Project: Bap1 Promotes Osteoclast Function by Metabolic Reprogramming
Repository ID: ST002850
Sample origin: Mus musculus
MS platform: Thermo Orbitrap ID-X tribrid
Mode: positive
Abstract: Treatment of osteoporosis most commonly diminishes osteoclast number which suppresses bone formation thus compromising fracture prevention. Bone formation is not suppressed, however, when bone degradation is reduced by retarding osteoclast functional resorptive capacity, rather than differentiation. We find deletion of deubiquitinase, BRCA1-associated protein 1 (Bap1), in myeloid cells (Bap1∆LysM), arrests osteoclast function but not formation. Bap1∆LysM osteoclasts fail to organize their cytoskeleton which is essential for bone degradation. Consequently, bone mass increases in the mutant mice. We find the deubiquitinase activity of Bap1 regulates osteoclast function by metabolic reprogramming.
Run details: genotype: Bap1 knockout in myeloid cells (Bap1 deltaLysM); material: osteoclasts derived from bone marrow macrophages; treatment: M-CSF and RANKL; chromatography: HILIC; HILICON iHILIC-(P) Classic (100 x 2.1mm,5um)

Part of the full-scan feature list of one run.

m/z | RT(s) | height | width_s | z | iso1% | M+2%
367.132 | 55 | 3.5e6 | 7 | 1 | 18 | 4
359.164 | 55 | 6.8e5 | 8 | 1 | 28 | -
92.037 | 56 | 6.6e5 | 10 | - | - | -
233.117 | 56 | 2.2e5 | 7 | - | - | -
341.154 | 56 | 2.0e5 | 8 | - | - | -
305.153 | 56 | 1.9e5 | 7 | - | - | -
323.109 | 58 | 1.3e6 | 7 | - | - | -
309.127 | 58 | 9.4e5 | 8 | - | - | -
526.314 | 58 | 9.2e5 | 7 | - | - | -
601.335 | 58 | 5.1e5 | 7 | - | - | -
789.451 | 58 | 5.0e5 | 8 | 1 | 40 | -
150.058 | 58 | 4.8e5 | 7 | - | - | -
450.270 | 58 | 2.8e5 | 7 | - | - | -
638.330 | 58 | 1.8e5 | 7 | - | - | -
226.180 | 60 | 1.3e6 | 7 | - | - | -
244.191 | 60 | 7.1e5 | 7 | - | - | -
680.480 | 61 | 9.3e6 | 5 | 1 | 46 | 12
750.543 | 61 | 5.3e6 | 7 | 1 | 48 | -
724.528 | 61 | 4.0e6 | 7 | 1 | 54 | -
419.229 | 61 | 3.9e6 | 7 | 1 | 23 | -
564.429 | 61 | 3.4e6 | 7 | - | - | -
663.454 | 61 | 3.3e6 | 5 | 1 | 41 | -
766.538 | 61 | 2.7e6 | 7 | 1 | 50 | -
768.553 | 61 | 2.3e6 | 7 | 1 | 58 | -
670.468 | 61 | 2.1e6 | 5 | - | - | -
748.528 | 61 | 1.8e6 | 7 | 1 | 42 | -
792.553 | 61 | 1.6e6 | 7 | 1 | 53 | -
776.559 | 61 | 1.4e6 | 7 | 1 | 31 | -
764.523 | 61 | 1.1e6 | 7 | 1 | 47 | -
740.523 | 61 | 1.1e6 | 7 | 1 | 51 | 16
794.569 | 61 | 1.0e6 | 13 | - | - | -
790.538 | 61 | 9.2e5 | 7 | 1 | 44 | -
774.543 | 61 | 8.6e5 | 7 | 1 | 37 | -
647.459 | 61 | 8.0e5 | 7 | - | - | -
660.372 | 61 | 7.7e5 | 7 | - | - | -
722.512 | 61 | 7.2e5 | 7 | 1 | 36 | -
738.544 | 61 | 4.5e5 | 8 | - | - | -
778.574 | 61 | 4.4e5 | 8 | 1 | 41 | -
753.562 | 61 | 3.1e5 | 8 | - | - | -
171.113 | 61 | 2.5e5 | 10 | - | - | -
738.507 | 61 | 2.3e5 | 7 | - | - | -
716.523 | 61 | 2.2e5 | 20 | - | - | -
531.408 | 63 | 9.3e7 | 5 | 1 | 33 | 5
315.253 | 63 | 2.9e6 | 7 | - | - | -
302.207 | 63 | 2.5e6 | 7 | 1 | 14 | -
371.316 | 63 | 2.1e6 | 7 | 1 | 20 | -
512.504 | 63 | 1.4e6 | 7 | - | - | -
589.461 | 63 | 8.7e5 | 5 | - | - | -
173.478 | 63 | 6.9e5 | 12 | - | - | -
716.401 | 63 | 6.5e5 | 7 | - | - | -
332.280 | 63 | 6.4e5 | 5 | - | - | -
235.913 | 63 | 5.4e5 | 5 | - | - | -
548.301 | 63 | 5.4e5 | 5 | - | - | -
604.385 | 63 | 5.3e5 | 7 | - | - | -
144.982 | 63 | 5.1e5 | 7 | - | - | -
408.293 | 63 | 4.9e5 | 7 | - | - | -
233.915 | 63 | 4.1e5 | 8 | - | - | -
146.980 | 63 | 3.6e5 | 7 | - | - | -
574.319 | 63 | 3.1e5 | 5 | - | - | -
403.255 | 63 | 2.4e5 | 8 | - | - | -
522.304 | 63 | 2.1e5 | 7 | - | - | -
415.212 | 65 | 3.3e7 | 8 | 1 | 24 | 3
432.238 | 65 | 2.8e7 | 8 | 1 | 25 | 3
393.286 | 65 | 6.7e6 | 7 | 1 | 21 | -
376.259 | 65 | 2.4e6 | 7 | - | - | -
473.265 | 65 | 2.3e6 | 10 | 1 | 29 | -
460.269 | 65 | 8.9e5 | 8 | 1 | 30 | -
281.138 | 65 | 8.7e5 | 7 | - | - | -
484.385 | 65 | 8.0e5 | 5 | 1 | 18 | -
318.191 | 65 | 5.7e5 | 7 | - | - | -
113.060 | 65 | 4.3e5 | 12 | - | - | -
352.306 | 65 | 4.1e5 | 5 | - | - | -
295.118 | 65 | 3.7e5 | 7 | - | - | -
616.463 | 65 | 2.8e5 | 5 | - | - | -
135.080 | 65 | 2.5e5 | 8 | - | - | -
91.054 | 65 | 2.0e5 | 15 | - | - | -
782.570 | 66 | 1.4e7 | 10 | 1 | 48 | 28
808.585 | 66 | 1.1e7 | 10 | 1 | 50 | -
810.600 | 66 | 5.5e6 | 10 | 1 | 55 | 12
806.570 | 66 | 4.1e6 | 10 | 1 | 50 | -
780.554 | 66 | 3.4e6 | 10 | 1 | 40 | -
794.606 | 66 | 2.7e6 | 10 | 1 | 53 | -
834.600 | 66 | 2.6e6 | 10 | 1 | 49 | -
530.288 | 66 | 2.3e6 | 8 | 1 | 26 | -
832.585 | 66 | 1.9e6 | 8 | 1 | 51 | -
766.575 | 66 | 1.6e6 | 10 | 1 | 53 | -
836.615 | 66 | 1.3e6 | 10 | - | - | -
768.590 | 66 | 1.2e6 | 10 | 1 | 65 | 17
792.590 | 66 | 9.5e5 | 10 | 1 | 61 | -
556.304 | 66 | 7.6e5 | 8 | - | - | -
830.569 | 66 | 7.4e5 | 8 | 1 | 44 | -
854.569 | 66 | 6.9e5 | 7 | - | - | -
820.621 | 66 | 5.3e5 | 7 | - | - | -
247.154 | 66 | 5.3e5 | 12 | - | - | -
387.180 | 66 | 5.0e5 | 8 | - | - | -
554.288 | 66 | 4.2e5 | 7 | 1 | 31 | -
778.538 | 66 | 3.8e5 | 13 | 1 | 54 | -
804.554 | 66 | 3.7e5 | 13 | - | - | -
818.606 | 66 | 3.1e5 | 10 | 1 | 50 | -
744.590 | 66 | 3.1e5 | 13 | 1 | 60 | -
86.953 | 66 | 2.9e5 | 8 | - | - | -
558.319 | 66 | 2.9e5 | 10 | 1 | 32 | -
86.952 | 66 | 2.8e5 | 7 | - | - | -
774.601 | 66 | 2.6e5 | 8 | 1 | 58 | -
770.569 | 66 | 2.5e5 | 10 | 1 | 59 | -
790.575 | 66 | 2.4e5 | 7 | - | - | -
256.263 | 66 | 2.3e5 | 7 | - | - | -
822.600 | 66 | 2.3e5 | 13 | 1 | 44 | -
536.212 | 66 | 2.1e5 | 8 | - | - | -
740.559 | 66 | 2.1e5 | 13 | - | - | -
764.559 | 66 | 2.0e5 | 15 | 1 | 45 | -
820.585 | 66 | 1.9e5 | 12 | - | - | -
89.843 | 66 | 1.9e5 | 8 | - | - | -
860.616 | 66 | 1.8e5 | 8 | - | - | -
89.842 | 66 | 1.7e5 | 7 | - | - | -
732.554 | 68 | 9.8e6 | 10 | 1 | 44 | 17
760.585 | 68 | 9.0e6 | 12 | 1 | 48 | 11
758.570 | 68 | 6.1e6 | 12 | 1 | 48 | -
786.601 | 68 | 4.7e6 | 10 | 1 | 53 | 11
706.538 | 68 | 3.0e6 | 10 | 1 | 48 | 9
240.181 | 68 | 2.3e6 | 8 | 1 | 9 | -
730.539 | 68 | 2.1e6 | 10 | 1 | 43 | -
746.570 | 68 | 1.5e6 | 10 | 1 | 46 | 12
704.523 | 68 | 1.5e6 | 10 | 1 | 38 | -
756.554 | 68 | 1.2e6 | 8 | 1 | 50 | -
284.207 | 68 | 1.0e6 | 8 | 1 | 12 | -
754.538 | 68 | 1.0e6 | 13 | 1 | 46 | -
272.258 | 68 | 9.7e5 | 8 | 1 | 15 | -
718.539 | 68 | 8.7e5 | 10 | 1 | 46 | -
720.554 | 68 | 7.1e5 | 10 | 1 | 47 | -
746.606 | 68 | 6.1e5 | 8 | 1 | 44 | -
796.585 | 68 | 6.0e5 | 10 | 1 | 65 | 23
772.585 | 68 | 5.9e5 | 10 | 1 | 52 | -
728.523 | 68 | 4.9e5 | 10 | 1 | 54 | -
744.554 | 68 | 4.7e5 | 15 | 1 | 52 | -
772.549 | 68 | 4.3e5 | 10 | 1 | 44 | -
470.297 | 68 | 3.4e5 | 13 | - | - | -
718.575 | 68 | 3.0e5 | 10 | 1 | 48 | -
228.196 | 68 | 2.3e5 | 17 | - | - | -
754.575 | 68 | 1.7e5 | 7 | - | - | -
724.549 | 70 | 8.4e5 | 10 | 1 | 42 | -
223.154 | 70 | 6.0e5 | 8 | - | - | -
678.507 | 70 | 6.0e5 | 8 | 1 | 38 | -
692.523 | 70 | 4.5e5 | 8 | 1 | 38 | -
680.523 | 70 | 2.4e5 | 10 | 1 | 53 | -
267.180 | 70 | 2.1e5 | 10 | - | - | -
207.159 | 70 | 2.1e5 | 7 | - | - | -
251.185 | 70 | 2.0e5 | 7 | - | - | -
702.507 | 70 | 1.8e5 | 5 | - | - | -
528.309 | 71 | 2.5e6 | 8 | 1 | 28 | -
526.293 | 71 | 1.4e6 | 8 | 1 | 33 | -
171.149 | 71 | 9.1e5 | 7 | - | - | -
564.359 | 71 | 9.0e5 | 8 | 1 | 28 | -
530.324 | 71 | 7.3e5 | 8 | 1 | 26 | -
608.386 | 71 | 7.2e5 | 8 | - | - | -
558.437 | 71 | 5.9e5 | 8 | 1 | 32 | -
652.412 | 71 | 5.1e5 | 7 | - | - | -
650.439 | 71 | 4.0e5 | 10 | 1 | 39 | -
314.342 | 71 | 3.7e5 | 8 | - | - | -
270.191 | 71 | 2.7e5 | 7 | - | - | -
696.438 | 71 | 2.4e5 | 7 | - | - | -
339.104 | 71 | 2.2e5 | 8 | - | - | -
502.293 | 73 | 1.1e7 | 8 | 1 | 26 | 3
193.143 | 73 | 9.7e6 | 8 | 1 | 10 | -
703.575 | 73 | 2.1e6 | 8 | 1 | 49 | 11
480.309 | 73 | 1.5e6 | 8 | 1 | 28 | -
476.307 | 73 | 1.4e6 | 7 | 1 | 20 | -
572.335 | 73 | 1.4e6 | 8 | 1 | 41 | -
117.091 | 73 | 1.4e6 | 7 | - | - | -
482.324 | 73 | 1.3e6 | 15 | 1 | 22 | -
701.560 | 73 | 1.1e6 | 8 | 1 | 43 | -
432.280 | 73 | 1.0e6 | 8 | - | - | -
520.333 | 73 | 1.0e6 | 7 | 1 | 32 | -
210.170 | 73 | 7.5e5 | 7 | - | - | -
209.138 | 73 | 4.7e5 | 7 | - | - | -
675.544 | 73 | 4.5e5 | 8 | 1 | 39 | -
504.309 | 73 | 4.2e5 | 8 | - | - | -
622.408 | 73 | 3.6e5 | 8 | - | - | -
175.133 | 73 | 3.5e5 | 7 | - | - | -
460.382 | 73 | 3.2e5 | 8 | - | - | -
689.560 | 73 | 3.0e5 | 8 | - | - | -
464.314 | 73 | 2.8e5 | 8 | - | - | -
594.377 | 73 | 2.8e5 | 12 | 1 | 39 | -
253.164 | 73 | 2.7e5 | 8 | - | - | -
146.118 | 73 | 2.7e5 | 8 | - | - | -
120.081 | 73 | 2.0e5 | 10 | - | - | -
676.455 | 73 | 1.8e5 | 8 | - | - | -
290.269 | 75 | 2.1e6 | 7 | 1 | 14 | -
334.295 | 75 | 1.3e6 | 8 | 1 | 19 | -
454.293 | 75 | 1.2e6 | 8 | 1 | 22 | -
388.254 | 75 | 1.0e6 | 7 | - | - | -
344.228 | 75 | 9.0e5 | 8 | - | - | -
428.374 | 75 | 7.0e5 | 7 | 1 | 33 | -
438.298 | 75 | 6.4e5 | 7 | - | - | -
500.277 | 75 | 5.7e5 | 8 | 1 | 37 | -
524.335 | 75 | 5.0e5 | 7 | - | - | -
478.293 | 75 | 3.5e5 | 7 | 1 | 23 | -
416.356 | 75 | 2.4e5 | 5 | - | - | -
164.074 | 75 | 2.2e5 | 8 | - | - | -
327.201 | 75 | 2.1e5 | 5 | - | - | -
237.123 | 75 | 1.9e5 | 7 | - | - | -
258.279 | 75 | 1.7e5 | 7 | - | - | -
426.358 | 76 | 2.5e6 | 7 | 1 | 28 | -
283.175 | 76 | 1.9e6 | 7 | - | - | -
300.202 | 76 | 1.6e6 | 7 | - | - | -
570.356 | 76 | 1.1e6 | 8 | - | - | -
568.340 | 76 | 9.2e5 | 8 | 1 | 30 | -
378.322 | 76 | 5.1e5 | 7 | - | - | -
156.138 | 76 | 5.0e5 | 8 | - | - | -
203.139 | 76 | 3.8e5 | 7 | - | - | -
538.387 | 76 | 3.7e5 | 8 | - | - | -
550.387 | 76 | 3.6e5 | 5 | - | - | -
572.371 | 76 | 2.6e5 | 8 | - | - | -
552.402 | 76 | 2.6e5 | 7 | - | - | -
170.118 | 76 | 2.5e5 | 5 | - | - | -
452.277 | 76 | 2.1e5 | 7 | - | - | -
257.222 | 76 | 2.0e5 | 7 | - | - | -
383.229 | 76 | 1.9e5 | 10 | - | - | -
524.371 | 78 | 1.6e7 | 7 | 1 | 27 | 4
239.149 | 78 | 1.5e7 | 8 | 1 | 10 | -
522.356 | 78 | 6.0e6 | 8 | 1 | 26 | -
400.342 | 78 | 4.1e6 | 7 | 1 | 22 | -
544.340 | 78 | 3.4e6 | 7 | 1 | 25 | -
256.175 | 78 | 2.7e6 | 8 | - | - | -
480.345 | 78 | 5.8e5 | 8 | - | - | -
398.327 | 78 | 4.7e5 | 7 | 1 | 29 | -
230.248 | 78 | 4.6e5 | 7 | - | - | -
546.355 | 78 | 3.8e5 | 7 | - | - | -
146.027 | 78 | 2.2e5 | 8 | - | - | -
510.392 | 78 | 2.1e5 | 7 | - | - | -
305.245 | 78 | 1.7e5 | 7 | - | - | -
195.123 | 80 | 2.9e7 | 5 | - | - | -
496.340 | 80 | 2.1e7 | 8 | 1 | 27 | 5
100.076 | 80 | 1.8e6 | 7 | - | - | -
510.356 | 80 | 1.2e6 | 7 | 1 | 25 | -
133.086 | 80 | 8.1e5 | 12 | - | - | -
372.311 | 80 | 8.1e5 | 7 | - | - | -
508.376 | 80 | 7.0e5 | 8 | 1 | 27 | -
520.340 | 80 | 6.4e5 | 7 | - | - | -
508.340 | 80 | 2.6e5 | 8 | - | - | -
542.324 | 80 | 2.4e5 | 8 | - | - | -
494.324 | 81 | 1.6e6 | 7 | 1 | 30 | -
212.149 | 81 | 7.7e5 | 7 | - | - | -
482.360 | 81 | 6.9e5 | 8 | - | - | -
177.112 | 81 | 3.5e5 | 8 | - | - | -
280.129 | 81 | 3.4e5 | 8 | - | - | -
346.332 | 81 | 2.9e5 | 7 | - | - | -
362.326 | 83 | 4.5e7 | 8 | 1 | 20 | 2
406.353 | 83 | 1.0e7 | 7 | 1 | 21 | -
450.379 | 83 | 2.0e6 | 8 | 1 | 32 | -
494.405 | 83 | 5.8e5 | 8 | - | - | -
114.091 | 83 | 3.6e5 | 7 | - | - | -
318.300 | 85 | 1.9e8 | 7 | 1 | 19 | 2
468.308 | 85 | 1.2e6 | 8 | - | - | -
173.479 | 85 | 1.0e6 | 8 | - | - | -
302.305 | 85 | 9.5e5 | 8 | - | - | -
319.299 | 85 | 9.4e5 | 8 | - | - | -
740.430 | 85 | 4.1e5 | 13 | - | - | -
138.091 | 85 | 4.0e5 | 10 | - | - | -
79.575 | 85 | 3.7e5 | 8 | - | - | -
79.575 | 85 | 3.7e5 | 8 | - | - | -
344.297 | 85 | 3.5e5 | 8 | - | - | -
724.527 | 85 | 3.4e5 | 10 | - | - | -
256.263 | 85 | 2.6e5 | 10 | - | - | -
357.213 | 85 | 1.8e5 | 7 | - | - | -
331.197 | 85 | 1.7e5 | 10 | - | - | -
318.311 | 87 | 1.1e6 | 8 | - | - | -
421.208 | 87 | 1.0e6 | 5 | - | - | -
89.060 | 87 | 8.9e5 | 10 | - | - | -
274.264 | 87 | 8.1e5 | 7 | - | - | -
402.235 | 87 | 3.6e5 | 8 | - | - | -
288.290 | 87 | 3.0e5 | 7 | - | - | -
274.274 | 88 | 1.8e8 | 7 | 1 | 18 | 1
220.118 | 88 | 4.4e6 | 5 | - | - | -
290.269 | 88 | 6.3e5 | 8 | - | - | -
300.290 | 88 | 5.3e5 | 8 | - | - | -
173.477 | 88 | 5.2e5 | 14 | - | - | -
282.279 | 88 | 2.5e5 | 5 | - | - | -
353.117 | 90 | 2.1e6 | 7 | 1 | 19 | -
92.037 | 90 | 6.7e5 | 14 | - | - | -
309.127 | 90 | 1.8e5 | 5 | - | - | -
124.087 | 92 | 4.7e5 | 15 | - | - | -
212.095 | 93 | 5.3e5 | 26 | - | - | -
246.243 | 95 | 5.2e5 | 12 | 1 | 14 | -
123.055 | 97 | 3.0e6 | 12 | 1 | 6 | -
298.097 | 97 | 3.0e6 | 16 | 1 | 11 | 4
168.066 | 99 | 4.2e5 | 14 | 1 | 6 | -
150.055 | 99 | 3.0e5 | 14 | 1 | 8 | -
136.062 | 99 | 2.8e5 | 19 | - | - | -
144.982 | 100 | 2.4e5 | 31 | - | - | -
92.037 | 102 | 8.7e5 | 30 | - | - | -
130.086 | 102 | 6.4e5 | 12 | 1 | 5 | -
148.097 | 102 | 2.1e5 | 7 | - | - | -
167.093 | 106 | 2.0e5 | 12 | - | - | -
218.211 | 107 | 2.0e5 | 12 | 1 | 13 | -
286.310 | 107 | 1.8e5 | 14 | 1 | 19 | -
83.060 | 112 | 2.6e5 | 9 | - | - | -
407.193 | 112 | 2.4e5 | 16 | 1 | 21 | -
124.087 | 112 | 2.2e5 | 19 | - | - | -
353.117 | 114 | 1.6e6 | 19 | 1 | 15 | 5
171.043 | 116 | 6.9e5 | 12 | 1 | 3 | 4
198.087 | 116 | 3.9e5 | 17 | 1 | 10 | -
154.017 | 116 | 3.4e5 | 12 | 1 | 2 | 4
212.095 | 118 | 6.6e5 | 23 | - | - | -
303.071 | 118 | 6.0e5 | 26 | 1 | 12 | -
258.145 | 118 | 2.3e5 | 16 | 1 | 13 | -
127.039 | 121 | 2.4e5 | 14 | - | - | -
124.087 | 121 | 2.1e5 | 21 | - | - | -
141.066 | 121 | 1.7e5 | 12 | 1 | 7 | -
212.095 | 123 | 7.0e5 | 16 | - | - | -
144.982 | 123 | 2.1e5 | 10 | 1 | 5 | -
122.096 | 125 | 3.1e5 | 12 | - | - | -
118.123 | 128 | 6.2e5 | 14 | 1 | 5 | -
202.180 | 128 | 2.1e5 | 9 | 1 | 10 | -
118.123 | 132 | 6.2e5 | 9 | 1 | 5 | -
246.170 | 132 | 2.1e5 | 18 | 1 | 13 | -
168.032 | 135 | 1.8e5 | 29 | - | - | -
242.284 | 137 | 6.0e5 | 7 | 1 | 16 | 1
124.087 | 137 | 2.4e5 | 16 | - | - | -
268.104 | 144 | 4.4e6 | 5 | - | - | -
232.154 | 144 | 2.3e5 | 5 | - | - | -
92.037 | 148 | 7.8e5 | 14 | 1 | 5 | -
604.385 | 148 | 3.5e5 | 11 | 1 | 36 | -
268.104 | 150 | 1.0e7 | 11 | 1 | 11 | -
136.062 | 151 | 3.7e6 | 13 | 1 | 5 | -
232.154 | 151 | 6.1e5 | 13 | 1 | 10 | -
210.134 | 153 | 1.3e6 | 14 | 1 | 7 | 1
124.087 | 153 | 2.7e5 | 9 | - | - | -
144.982 | 153 | 1.9e5 | 13 | - | - | -
150.113 | 153 | 1.9e5 | 16 | - | - | -
92.037 | 155 | 8.4e5 | 22 | - | - | -
114.066 | 157 | 7.1e6 | 13 | 1 | 4 | -
214.253 | 157 | 3.5e5 | 14 | 1 | 16 | -
124.087 | 164 | 2.3e5 | 22 | - | - | -
137.046 | 171 | 7.0e5 | 15 | - | - | -
212.095 | 175 | 5.5e5 | 11 | - | - | -
124.087 | 175 | 2.3e5 | 13 | - | - | -
269.197 | 177 | 2.3e5 | 18 | 1 | 14 | -
171.149 | 180 | 1.4e6 | 9 | 1 | 8 | -
229.155 | 182 | 4.3e5 | 7 | - | - | -
218.139 | 182 | 4.1e5 | 9 | 1 | 11 | -
98.071 | 184 | 2.1e5 | 29 | 1 | 4 | -
166.086 | 188 | 4.7e5 | 5 | - | - | -
229.155 | 188 | 4.3e5 | 9 | 1 | 11 | -
299.208 | 188 | 2.7e5 | 18 | 1 | 14 | -
120.081 | 189 | 9.0e5 | 11 | - | - | -
92.037 | 189 | 8.1e5 | 55 | - | - | -
122.096 | 193 | 4.4e5 | 69 | - | - | -
318.300 | 195 | 3.9e5 | 11 | 1 | 19 | -
166.086 | 198 | 4.5e6 | 11 | 1 | 9 | -
120.081 | 198 | 4.4e6 | 16 | 1 | 8 | -
212.095 | 198 | 6.7e5 | 22 | - | - | -
118.065 | 198 | 5.1e5 | 13 | 1 | 7 | -
103.054 | 200 | 6.8e5 | 18 | 1 | 7 | -
604.385 | 204 | 3.4e5 | 9 | 1 | 39 | 9
120.081 | 207 | 2.3e6 | 13 | - | - | -
112.051 | 207 | 1.0e6 | 16 | 1 | 4 | -
124.087 | 207 | 2.0e5 | 42 | - | - | -
274.274 | 209 | 2.1e6 | 9 | 1 | 15 | 2
118.086 | 209 | 1.1e6 | 7 | - | - | -
360.363 | 211 | 3.3e6 | 11 | 1 | 26 | 3
118.086 | 213 | 1.5e7 | 5 | - | - | -
179.041 | 213 | 2.1e5 | 22 | - | - | -
298.347 | 213 | 2.0e5 | 13 | 1 | 22 | -
118.086 | 218 | 7.0e7 | 11 | 1 | 0 | -
119.090 | 218 | 3.5e6 | 12 | 1 | 2 | -
122.096 | 218 | 5.1e5 | 14 | - | - | -
241.155 | 218 | 4.3e5 | 69 | - | - | -
312.363 | 218 | 3.8e5 | 9 | 1 | 23 | -
393.051 | 218 | 2.9e5 | 9 | - | - | -
235.165 | 218 | 2.6e5 | 9 | - | - | -
332.331 | 220 | 4.9e7 | 7 | 1 | 25 | 3
118.089 | 220 | 8.5e5 | 11 | 1 | 9 | 25
333.330 | 220 | 3.6e5 | 9 | - | - | -
444.057 | 220 | 2.8e5 | 7 | 1 | 24 | -
391.053 | 220 | 2.2e5 | 11 | - | - | -
270.315 | 220 | 2.1e5 | 7 | - | - | -
86.096 | 222 | 3.0e5 | 5 | - | - | -
284.331 | 224 | 9.8e5 | 10 | 1 | 18 | -
118.086 | 227 | 2.2e7 | 9 | - | - | -
269.088 | 227 | 3.7e6 | 12 | 1 | 10 | -
138.043 | 227 | 3.0e5 | 12 | - | - | -
304.300 | 229 | 8.6e7 | 9 | 1 | 21 | 2
137.046 | 229 | 2.9e7 | 12 | 1 | 4 | -
204.123 | 229 | 2.6e7 | 10 | 1 | 9 | 1
132.102 | 229 | 7.9e6 | 12 | 1 | 5 | -
537.169 | 229 | 9.4e5 | 9 | 1 | 19 | -
212.095 | 229 | 8.6e5 | 35 | 1 | 7 | 7
173.479 | 229 | 5.7e5 | 9 | - | - | -
305.299 | 229 | 4.7e5 | 7 | - | - | -
291.070 | 229 | 3.8e5 | 12 | - | - | -
707.076 | 229 | 2.8e5 | 10 | - | - | -
76.075 | 229 | 1.8e5 | 9 | - | - | -
497.060 | 229 | 1.8e5 | 9 | - | - | -
119.035 | 229 | 1.8e5 | 10 | - | - | -
138.091 | 229 | 1.8e5 | 213 | - | - | -
304.292 | 230 | 5.1e5 | 7 | - | - | -
304.289 | 230 | 4.9e5 | 7 | - | - | -
446.054 | 230 | 3.0e5 | 16 | - | - | -
299.208 | 230 | 2.5e5 | 10 | - | - | -
